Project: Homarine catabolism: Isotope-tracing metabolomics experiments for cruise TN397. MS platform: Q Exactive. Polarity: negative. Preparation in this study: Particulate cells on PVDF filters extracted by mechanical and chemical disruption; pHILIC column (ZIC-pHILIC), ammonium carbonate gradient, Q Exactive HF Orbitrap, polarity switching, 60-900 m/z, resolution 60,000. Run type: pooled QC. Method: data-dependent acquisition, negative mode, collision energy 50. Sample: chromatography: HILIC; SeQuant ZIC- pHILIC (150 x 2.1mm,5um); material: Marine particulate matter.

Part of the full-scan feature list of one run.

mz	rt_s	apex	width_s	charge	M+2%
61.0025	68	7.2e4	3	-	-
114.9352	69	2.0e5	3	-	-
102.0549	70	1.4e5	68	-	-
80.9640	70	4.4e5	14	-	-
61.0174	70	3.1e5	2	-	-
61.0006	71	2.9e5	14	-	-
98.9657	71	2.3e5	38	-	-
61.1149	71	1.8e5	4	-	-
114.9352	72	2.0e5	5	-	-
112.9982	72	9.8e4	75	-	-
105.0447	73	4.6e5	3	-	-
61.0010	73	2.3e5	1	-	-
61.9959	74	2.6e5	4	-	-
351.0452	75	2.0e5	6	-	-
365.0607	75	8.9e4	7	-	-
87.0440	75	3.2e5	63	-	-
61.0013	76	1.3e5	2	-	-
239.0675	76	7.3e4	7	-	-
118.0400	76	3.7e5	6	-	-
122.0349	76	3.3e5	18	-	-
76.9868	76	2.0e5	4	-	-
315.0642	76	1.6e5	5	-	-
273.1863	76	9.5e4	9	-	-
61.9965	77	2.4e5	2	-	-
301.0483	77	1.8e5	5	-	-
247.1704	77	5.1e5	7	1	-
317.2125	77	1.4e5	7	-	-
287.0326	77	1.1e5	4	-	-
227.2016	77	1.1e5	9	-	-
61.1149	77	1.9e5	2	-	-
114.9352	77	1.8e5	2	-	-
225.1859	77	1.6e5	8	-	-
294.1793	77	8.2e4	9	-	-
309.1711	78	1.1e5	8	1	-
293.1762	78	4.0e5	9	-	-
289.1812	78	2.1e5	8	-	-
291.1969	78	1.7e5	8	1	-
239.1288	78	1.1e5	5	-	-
223.1702	78	7.4e4	7	-	-
200.1732	78	2.7e5	9	-	-
